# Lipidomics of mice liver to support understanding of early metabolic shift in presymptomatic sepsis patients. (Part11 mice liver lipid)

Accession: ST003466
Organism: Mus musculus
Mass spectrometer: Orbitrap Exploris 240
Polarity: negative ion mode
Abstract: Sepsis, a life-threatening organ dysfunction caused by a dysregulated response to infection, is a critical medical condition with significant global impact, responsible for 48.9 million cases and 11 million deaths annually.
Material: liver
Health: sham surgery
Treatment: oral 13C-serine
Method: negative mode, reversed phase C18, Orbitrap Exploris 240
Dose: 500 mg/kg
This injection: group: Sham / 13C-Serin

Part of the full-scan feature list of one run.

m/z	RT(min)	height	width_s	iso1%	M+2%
868.643	13.51	1.8e5	6	71	-
650.867	13.51	9.0e4	7	-	-
780.589	13.51	7.6e4	5	-	-
393.171	13.51	6.7e4	13	-	-
708.825	13.51	5.8e4	7	-	-
815.178	13.52	3.3e5	3	-	-
804.590	13.52	3.0e5	7	52	22
906.229	13.52	2.0e5	3	-	-
907.227	13.52	2.0e5	3	48	-
964.210	13.52	1.8e5	3	-	-
818.177	13.52	1.2e5	3	-	-
745.137	13.52	1.1e5	3	-	-
362.940	13.52	8.7e4	16	-	-
348.984	13.52	6.4e4	9	-	-
905.228	13.54	2.2e5	4	-	-
593.122	13.54	1.7e5	3	-	-
576.863	13.54	1.6e5	96	-	-
728.559	13.54	1.6e5	5	58	-
744.139	13.54	1.4e5	3	-	-
592.836	13.54	6.0e4	3	-	-
702.809	13.55	7.9e4	4	-	-
582.880	13.56	1.6e5	15	-	-
1155.188	13.56	1.5e5	3	-	-
504.864	13.56	1.2e5	16	-	-
294.953	13.56	1.2e5	10	-	-
1157.182	13.56	7.5e4	6	-	-
803.106	13.57	3.9e5	3	68	64
1126.185	13.57	1.1e5	2	-	-
896.154	13.57	1.0e5	7	-	-
1231.203	13.58	2.7e5	10	-	-
893.156	13.58	2.3e5	5	-	-
1152.189	13.58	1.9e5	8	-	-
1180.206	13.58	1.6e5	3	-	-
1252.148	13.59	2.7e5	5	-	-
942.644	13.59	2.3e5	5	63	-
203.074	13.59	2.2e5	6	-	-
1129.623	13.59	2.1e5	4	-	-
973.645	13.59	2.1e5	3	-	-
1217.253	13.59	1.6e5	5	-	-
870.656	13.59	1.5e5	4	-	-
1290.172	13.59	1.4e5	7	-	-
977.605	13.59	1.1e5	4	76	-
1077.609	13.59	1.0e5	5	-	-
1192.599	13.59	9.7e4	5	-	-
201.071	13.60	3.0e5	4	-	-
1123.606	13.60	2.7e5	5	72	-
874.665	13.60	2.5e5	5	73	-
1041.635	13.60	2.1e5	3	-	-
1009.623	13.60	1.9e5	5	87	-
971.654	13.60	1.8e5	4	-	-
909.637	13.60	1.7e5	5	83	-
941.636	13.60	1.7e5	5	-	-
1045.590	13.60	1.2e5	5	-	-
730.575	13.60	1.1e5	7	-	-
1287.272	13.61	3.4e5	3	76	55
1293.235	13.61	3.0e5	4	-	-
1301.168	13.61	2.2e5	4	90	-
1186.268	13.61	1.4e5	4	94	88
1113.577	13.61	1.1e5	5	-	-
1000.605	13.61	9.1e4	5	-	-
1029.605	13.62	3.4e5	4	-	-
1253.148	13.62	3.1e5	5	-	-
983.618	13.62	2.8e5	5	83	58
1035.622	13.62	2.5e5	4	-	-
1285.283	13.62	2.1e5	3	89	-
1257.145	13.62	2.1e5	5	-	-
1021.220	13.62	1.6e5	5	-	-
1051.604	13.62	1.5e5	5	-	-
1085.128	13.62	1.4e5	8	-	-
227.493	13.62	1.3e5	5	-	-
821.630	13.63	4.0e5	5	48	-
1229.205	13.63	3.3e5	9	90	-
961.617	13.63	3.3e5	5	57	-
889.618	13.63	2.8e5	4	44	51
1175.184	13.63	2.7e5	8	117	-
1086.130	13.63	2.2e5	5	83	-
906.228	13.63	1.6e5	3	-	-
957.605	13.63	1.5e5	4	66	-
824.631	13.63	1.3e5	2	-	-
860.638	13.64	3.0e5	7	54	-
861.183	13.64	1.4e5	3	-	-
945.202	13.64	8.6e4	3	-	-
1101.188	13.64	7.7e4	3	-	-
970.222	13.64	6.7e4	3	-	-
491.359	13.65	3.3e5	38	-	-
729.473	13.65	3.2e5	3	42	-
1153.187	13.65	2.5e5	5	75	55
657.512	13.65	2.1e5	3	48	-
1232.201	13.65	2.1e5	8	61	-
1151.187	13.65	1.9e5	4	-	-
1022.219	13.65	1.2e5	3	-	-
725.499	13.67	1.3e5	3	-	-
565.281	13.67	1.1e5	11	35	-
271.007	13.67	9.5e4	34	-	-
1159.239	13.67	8.4e4	3	-	-
1227.221	13.67	6.0e4	3	121	-
1161.228	13.68	1.3e5	7	74	-
608.331	13.68	1.2e5	16	-	-
1160.237	13.68	1.0e5	3	-	-
780.591	13.70	2.3e5	4	49	-
